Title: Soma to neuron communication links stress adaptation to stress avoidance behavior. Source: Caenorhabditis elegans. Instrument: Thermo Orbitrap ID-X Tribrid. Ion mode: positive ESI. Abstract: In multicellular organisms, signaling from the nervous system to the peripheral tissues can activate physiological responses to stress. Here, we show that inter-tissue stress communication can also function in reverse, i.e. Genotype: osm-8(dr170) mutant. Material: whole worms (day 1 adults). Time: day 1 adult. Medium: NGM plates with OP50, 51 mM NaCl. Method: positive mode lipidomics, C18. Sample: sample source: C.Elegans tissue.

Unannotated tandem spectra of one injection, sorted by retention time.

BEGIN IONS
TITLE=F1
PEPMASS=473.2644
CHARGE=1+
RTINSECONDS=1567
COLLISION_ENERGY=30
59.060 100
90.914 25
422.905 22
278.000 22
331.707 20
193.869 19
63.995 18
END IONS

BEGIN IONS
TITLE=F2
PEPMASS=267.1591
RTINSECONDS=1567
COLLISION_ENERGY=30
170.058 100
230.054 96
63.914 94
163.887 86
142.123 85
END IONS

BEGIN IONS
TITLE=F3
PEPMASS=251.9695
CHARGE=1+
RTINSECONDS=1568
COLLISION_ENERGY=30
102.128 100
241.774 26
126.895 21
96.996 20
END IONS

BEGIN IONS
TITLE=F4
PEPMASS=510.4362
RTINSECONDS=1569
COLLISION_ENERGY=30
495.769 100
235.082 94
303.124 86
150.199 76
END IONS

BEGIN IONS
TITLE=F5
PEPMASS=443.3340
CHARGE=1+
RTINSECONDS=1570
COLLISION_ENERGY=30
443.335 100
129.445 12
192.085 12
60.791 12
50.602 12
105.362 11
57.213 11
64.999 11
205.636 10
70.737 10
END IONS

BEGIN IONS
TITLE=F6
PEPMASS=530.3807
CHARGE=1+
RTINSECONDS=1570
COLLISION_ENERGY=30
67.385 100
205.924 83
61.614 83
179.279 78
166.469 74
END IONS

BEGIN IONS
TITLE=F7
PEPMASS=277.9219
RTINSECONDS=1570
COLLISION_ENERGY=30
107.967 100
146.154 32
102.059 27
174.202 24
163.889 24
120.088 22
END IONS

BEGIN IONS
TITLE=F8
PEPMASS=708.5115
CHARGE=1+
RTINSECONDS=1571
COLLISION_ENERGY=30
551.330 100
495.266 90
607.392 86
663.458 43
650.003 27
76.016 25
139.833 25
451.152 24
631.559 24
311.320 22
END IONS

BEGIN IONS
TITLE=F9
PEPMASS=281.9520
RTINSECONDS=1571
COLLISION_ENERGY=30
104.992 100
82.791 56
141.397 46
END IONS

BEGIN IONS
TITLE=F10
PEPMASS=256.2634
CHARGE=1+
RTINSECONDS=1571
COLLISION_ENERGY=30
256.263 100
194.010 7
END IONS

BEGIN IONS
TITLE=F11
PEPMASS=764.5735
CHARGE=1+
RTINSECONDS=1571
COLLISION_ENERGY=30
102.128 100
169.120 4
END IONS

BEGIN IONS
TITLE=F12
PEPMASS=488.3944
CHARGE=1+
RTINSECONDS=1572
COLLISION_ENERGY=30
218.839 100
295.744 98
145.127 96
66.927 90
285.844 85
END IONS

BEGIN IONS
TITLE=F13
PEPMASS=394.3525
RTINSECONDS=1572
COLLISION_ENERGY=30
195.122 100
60.678 45
84.712 44
107.384 43
62.788 40
126.623 38
62.158 37
51.908 36
74.714 35
END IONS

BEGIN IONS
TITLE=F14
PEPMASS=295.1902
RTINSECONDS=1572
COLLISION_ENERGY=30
139.881 100
50.795 92
89.569 90
END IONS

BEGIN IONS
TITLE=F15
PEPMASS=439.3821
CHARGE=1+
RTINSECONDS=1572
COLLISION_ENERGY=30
133.086 100
89.060 93
104.414 77
82.125 75
93.235 73
52.695 70
327.911 65
END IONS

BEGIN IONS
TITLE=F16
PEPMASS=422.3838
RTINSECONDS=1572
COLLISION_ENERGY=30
270.452 100
53.312 91
334.225 82
56.963 81
60.832 81
168.655 78
131.519 74
END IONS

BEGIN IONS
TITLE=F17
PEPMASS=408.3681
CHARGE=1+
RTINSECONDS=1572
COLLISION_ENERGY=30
195.124 100
108.045 97
50.032 87
405.771 85
END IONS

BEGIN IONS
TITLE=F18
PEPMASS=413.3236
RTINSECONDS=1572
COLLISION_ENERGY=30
301.140 100
189.016 40
413.321 17
171.005 17
188.921 11
53.994 8
END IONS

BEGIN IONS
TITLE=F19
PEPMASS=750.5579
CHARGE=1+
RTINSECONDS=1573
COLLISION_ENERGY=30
88.112 100
END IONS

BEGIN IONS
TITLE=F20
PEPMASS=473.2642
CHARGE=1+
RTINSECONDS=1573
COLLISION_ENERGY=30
59.060 100
66.533 17
51.531 15
56.500 15
END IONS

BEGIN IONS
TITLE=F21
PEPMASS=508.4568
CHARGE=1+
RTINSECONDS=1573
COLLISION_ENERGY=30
88.112 100
118.123 79
199.979 64
90.982 58
END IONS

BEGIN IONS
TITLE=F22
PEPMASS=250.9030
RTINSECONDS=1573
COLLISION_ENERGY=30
133.141 100
132.139 79
118.123 41
107.966 28
73.079 19
247.153 19
END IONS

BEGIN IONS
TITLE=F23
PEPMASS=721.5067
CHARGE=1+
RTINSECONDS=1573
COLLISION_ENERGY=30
721.502 100
154.383 73
END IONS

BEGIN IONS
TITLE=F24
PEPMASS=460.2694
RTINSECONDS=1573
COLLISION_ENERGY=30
159.065 100
383.316 49
119.085 37
93.957 18
312.974 14
END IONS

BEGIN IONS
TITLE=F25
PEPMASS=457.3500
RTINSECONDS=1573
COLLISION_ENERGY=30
457.352 100
270.818 22
119.752 20
67.824 17
54.759 16
END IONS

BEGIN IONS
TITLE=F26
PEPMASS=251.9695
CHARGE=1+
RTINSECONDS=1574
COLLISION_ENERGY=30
102.128 100
51.793 15
83.420 15
244.168 14
216.146 14
END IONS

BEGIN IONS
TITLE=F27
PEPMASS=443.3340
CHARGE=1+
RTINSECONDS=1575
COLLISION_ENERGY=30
443.334 100
228.276 16
367.728 11
212.180 11
END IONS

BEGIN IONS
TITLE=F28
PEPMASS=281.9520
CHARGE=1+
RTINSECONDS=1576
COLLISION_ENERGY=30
104.993 100
245.858 43
267.301 40
191.202 40
188.240 35
END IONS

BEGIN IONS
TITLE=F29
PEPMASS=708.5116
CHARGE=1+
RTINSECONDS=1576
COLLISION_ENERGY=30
495.267 100
551.329 79
607.385 70
663.452 30
332.881 30
345.959 25
395.408 24
END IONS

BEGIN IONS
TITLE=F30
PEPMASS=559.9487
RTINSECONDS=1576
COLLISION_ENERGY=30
543.907 100
525.893 60
88.112 47
84.056 44
195.158 43
423.922 42
70.028 42
87.922 41
END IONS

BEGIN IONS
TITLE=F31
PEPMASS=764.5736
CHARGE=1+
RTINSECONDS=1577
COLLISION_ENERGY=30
102.128 100
266.850 6
101.952 5
111.989 5
END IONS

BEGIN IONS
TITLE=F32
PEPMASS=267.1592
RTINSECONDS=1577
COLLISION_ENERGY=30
68.013 100
57.908 94
166.195 93
50.997 85
END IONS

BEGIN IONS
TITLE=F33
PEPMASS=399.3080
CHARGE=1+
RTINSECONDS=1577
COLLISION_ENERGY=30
399.309 100
137.837 21
215.198 21
392.163 19
END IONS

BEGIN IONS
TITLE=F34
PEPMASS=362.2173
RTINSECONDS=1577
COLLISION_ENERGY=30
102.128 100
70.847 86
61.325 80
END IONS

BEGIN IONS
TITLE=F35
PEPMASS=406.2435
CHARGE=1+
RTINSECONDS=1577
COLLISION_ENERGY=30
123.172 100
88.112 86
136.308 76
59.288 71
251.358 70
260.463 69
338.220 69
177.474 66
51.955 62
END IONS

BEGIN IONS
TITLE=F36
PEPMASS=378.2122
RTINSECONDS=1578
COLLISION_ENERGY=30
78.524 100
68.159 94
148.024 90
54.623 90
211.924 88
358.986 87
187.769 82
END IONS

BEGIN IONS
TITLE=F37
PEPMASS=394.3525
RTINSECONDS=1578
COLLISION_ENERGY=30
88.112 100
92.909 99
169.964 92
81.053 84
END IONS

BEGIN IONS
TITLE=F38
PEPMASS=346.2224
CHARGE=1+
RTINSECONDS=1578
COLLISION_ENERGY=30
88.111 100
59.060 90
189.242 82
296.335 82
74.097 77
END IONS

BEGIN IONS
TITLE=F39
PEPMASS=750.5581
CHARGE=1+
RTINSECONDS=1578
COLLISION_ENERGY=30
88.112 100
96.956 6
243.941 5
606.953 5
337.208 5
87.023 5
100.058 4
END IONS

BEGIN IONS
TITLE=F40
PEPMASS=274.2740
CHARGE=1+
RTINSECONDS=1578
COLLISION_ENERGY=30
274.275 100
107.967 38
168.532 27
88.905 24
END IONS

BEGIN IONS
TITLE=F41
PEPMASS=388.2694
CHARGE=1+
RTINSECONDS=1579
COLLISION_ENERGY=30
88.112 100
55.477 36
280.682 32
76.680 30
97.795 30
END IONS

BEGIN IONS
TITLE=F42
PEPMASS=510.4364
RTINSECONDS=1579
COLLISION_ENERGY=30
392.187 100
177.827 97
80.950 97
402.408 96
END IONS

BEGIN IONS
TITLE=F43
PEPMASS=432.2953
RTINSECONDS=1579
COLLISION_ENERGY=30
88.112 100
104.992 76
186.995 66
159.065 50
355.283 37
END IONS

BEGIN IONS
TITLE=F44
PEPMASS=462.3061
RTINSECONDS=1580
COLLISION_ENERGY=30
88.112 100
155.334 54
66.773 53
90.479 49
57.306 48
217.096 48
236.337 48
83.449 46
END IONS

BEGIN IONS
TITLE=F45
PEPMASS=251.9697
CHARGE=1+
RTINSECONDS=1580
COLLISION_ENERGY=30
102.128 100
172.017 58
149.082 54
139.828 53
END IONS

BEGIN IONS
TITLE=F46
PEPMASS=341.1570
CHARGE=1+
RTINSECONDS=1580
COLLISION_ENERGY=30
118.020 100
312.224 95
228.264 92
100.067 85
END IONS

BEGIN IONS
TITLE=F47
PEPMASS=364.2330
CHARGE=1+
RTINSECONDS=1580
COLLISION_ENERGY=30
104.992 100
51.255 11
54.863 10
52.343 9
55.713 8
103.375 8
358.904 8
END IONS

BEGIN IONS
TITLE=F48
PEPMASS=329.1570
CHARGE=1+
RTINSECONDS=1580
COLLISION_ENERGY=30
255.119 100
181.083 90
70.013 64
END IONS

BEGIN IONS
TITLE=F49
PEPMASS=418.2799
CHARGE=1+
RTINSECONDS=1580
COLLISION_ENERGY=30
88.112 100
63.566 60
END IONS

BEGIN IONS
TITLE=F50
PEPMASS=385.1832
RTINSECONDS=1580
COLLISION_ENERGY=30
97.065 100
109.064 72
281.026 55
88.112 49
END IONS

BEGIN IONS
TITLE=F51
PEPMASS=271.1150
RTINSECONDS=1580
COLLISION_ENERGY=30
104.992 100
107.967 64
140.105 48
154.120 32
164.088 24
END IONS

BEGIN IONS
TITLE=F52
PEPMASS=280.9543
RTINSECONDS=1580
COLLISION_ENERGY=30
104.992 100
55.373 5
62.464 5
201.494 5
52.295 5
92.022 5
END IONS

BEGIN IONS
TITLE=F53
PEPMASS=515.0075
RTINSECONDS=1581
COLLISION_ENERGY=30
186.995 100
268.998 61
104.992 42
END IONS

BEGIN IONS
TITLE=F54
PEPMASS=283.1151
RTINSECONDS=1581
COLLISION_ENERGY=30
104.992 100
118.972 45
226.252 15
191.217 15
209.077 14
54.953 12
END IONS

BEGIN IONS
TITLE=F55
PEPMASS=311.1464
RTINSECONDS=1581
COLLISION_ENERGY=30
86.110 100
62.142 98
81.908 93
70.199 93
202.500 87
141.879 85
END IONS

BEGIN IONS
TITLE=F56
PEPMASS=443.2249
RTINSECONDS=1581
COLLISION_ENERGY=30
66.382 100
152.564 94
148.594 93
185.945 91
END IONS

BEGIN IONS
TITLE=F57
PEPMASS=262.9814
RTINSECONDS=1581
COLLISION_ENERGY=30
132.138 100
104.992 64
146.154 23
142.852 6
END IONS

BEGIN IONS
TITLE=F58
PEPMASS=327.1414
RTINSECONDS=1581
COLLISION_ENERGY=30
163.035 100
174.201 63
305.271 61
176.905 59
END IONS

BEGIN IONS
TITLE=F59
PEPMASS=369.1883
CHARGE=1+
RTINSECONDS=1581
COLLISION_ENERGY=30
104.992 100
146.912 26
99.101 17
294.070 17
137.058 15
END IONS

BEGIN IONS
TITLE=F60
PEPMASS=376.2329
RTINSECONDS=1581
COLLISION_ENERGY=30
88.112 100
55.306 79
127.906 70
80.392 67
69.559 67
68.449 65
52.066 62
END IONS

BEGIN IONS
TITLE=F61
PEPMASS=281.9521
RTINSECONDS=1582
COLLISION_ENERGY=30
104.992 100
END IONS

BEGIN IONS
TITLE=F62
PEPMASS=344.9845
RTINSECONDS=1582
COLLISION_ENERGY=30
104.992 100
262.982 50
88.112 18
136.958 9
242.978 8
END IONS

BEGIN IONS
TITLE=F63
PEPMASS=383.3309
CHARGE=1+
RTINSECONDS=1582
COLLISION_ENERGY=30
383.333 100
123.042 28
109.770 21
54.171 20
END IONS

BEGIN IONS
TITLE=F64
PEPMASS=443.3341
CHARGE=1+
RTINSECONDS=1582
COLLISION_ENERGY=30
443.335 100
92.391 15
95.152 15
63.505 15
51.630 14
213.111 14
116.698 13
END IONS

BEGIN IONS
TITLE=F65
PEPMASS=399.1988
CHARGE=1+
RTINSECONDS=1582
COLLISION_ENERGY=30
59.060 100
395.395 91
375.782 88
339.905 81
END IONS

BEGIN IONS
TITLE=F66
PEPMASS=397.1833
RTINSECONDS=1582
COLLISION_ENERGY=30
82.396 100
308.735 91
73.271 83
123.042 83
126.234 81
66.968 81
151.764 79
89.736 79
94.515 76
53.407 73
END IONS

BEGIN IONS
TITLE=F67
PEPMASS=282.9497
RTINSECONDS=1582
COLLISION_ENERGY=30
104.992 100
118.971 32
END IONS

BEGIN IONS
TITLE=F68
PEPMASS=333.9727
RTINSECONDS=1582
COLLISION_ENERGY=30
104.992 100
78.887 38
180.204 37
52.660 36
END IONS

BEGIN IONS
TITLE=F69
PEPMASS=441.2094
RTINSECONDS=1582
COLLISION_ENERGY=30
161.192 100
257.839 93
123.042 87
87.062 85
377.669 78
END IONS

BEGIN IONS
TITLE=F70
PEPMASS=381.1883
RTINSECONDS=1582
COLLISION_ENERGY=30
381.189 100
233.651 31
255.817 30
59.401 30
55.253 29
59.907 29
71.483 28
END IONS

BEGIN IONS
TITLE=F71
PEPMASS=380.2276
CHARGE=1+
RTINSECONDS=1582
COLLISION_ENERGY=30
380.227 100
135.003 89
124.266 69
190.422 67
100.304 66
120.351 62
END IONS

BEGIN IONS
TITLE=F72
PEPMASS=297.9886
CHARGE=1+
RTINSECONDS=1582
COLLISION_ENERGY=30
133.983 100
END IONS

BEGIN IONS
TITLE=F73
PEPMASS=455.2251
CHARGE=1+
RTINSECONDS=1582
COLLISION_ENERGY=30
455.228 100
50.117 60
82.461 53
93.947 53
END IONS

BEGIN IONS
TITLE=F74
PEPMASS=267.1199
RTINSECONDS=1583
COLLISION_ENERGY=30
267.121 100
152.102 46
250.160 38
132.799 28
END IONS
